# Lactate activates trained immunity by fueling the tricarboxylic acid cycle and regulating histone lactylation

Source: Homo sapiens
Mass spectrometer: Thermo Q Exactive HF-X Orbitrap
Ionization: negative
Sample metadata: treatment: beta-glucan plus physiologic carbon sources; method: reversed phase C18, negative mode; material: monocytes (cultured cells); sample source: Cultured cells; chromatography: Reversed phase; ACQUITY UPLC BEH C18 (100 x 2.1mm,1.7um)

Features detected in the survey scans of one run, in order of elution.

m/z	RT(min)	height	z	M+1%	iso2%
774.547	12.80	1.0e4	-	-	-
383.257	12.80	9.9e3	-	-	-
115.921	12.83	2.7e5	-	-	-
165.979	12.83	1.3e5	-	-	-
157.012	12.83	3.1e4	-	-	-
171.947	12.83	3.0e4	-	-	-
826.563	12.83	2.7e4	1	53	-
747.567	12.83	1.9e4	1	42	-
735.565	12.83	1.5e4	1	57	-
200.989	12.83	1.4e4	-	-	-
191.919	12.83	1.4e4	-	-	-
751.508	12.83	1.3e4	-	-	-
646.536	12.83	1.2e4	-	-	-
384.935	12.83	1.1e4	-	-	-
657.580	12.83	9.8e3	-	-	-
96.960	12.83	2.6e5	-	-	-
248.960	12.83	6.2e4	-	-	-
145.051	12.83	5.4e4	-	-	-
220.965	12.83	4.2e4	-	-	-
288.953	12.83	3.7e4	-	-	-
316.948	12.83	3.5e4	-	-	-
186.974	12.83	2.8e4	-	-	-
356.940	12.83	2.3e4	-	-	-
174.002	12.83	1.8e4	-	-	-
328.945	12.83	1.7e4	-	-	-
683.597	12.83	1.5e4	1	34	-
708.530	12.84	7.9e4	1	45	-
260.958	12.84	1.8e4	-	-	-
722.545	12.84	1.4e4	-	-	-
111.008	12.85	1.1e4	-	-	-
254.917	12.86	9.1e4	-	-	-
186.929	12.86	8.5e4	-	-	-
322.904	12.86	4.1e4	-	-	-
164.948	12.86	2.0e4	-	-	-
362.897	12.86	1.3e4	-	-	-
396.848	12.86	1.0e4	-	-	-
132.030	12.86	9.7e3	-	-	-
130.944	12.87	8.7e4	-	-	-
145.051	12.87	6.5e4	-	-	-
216.909	12.87	3.4e4	-	-	-
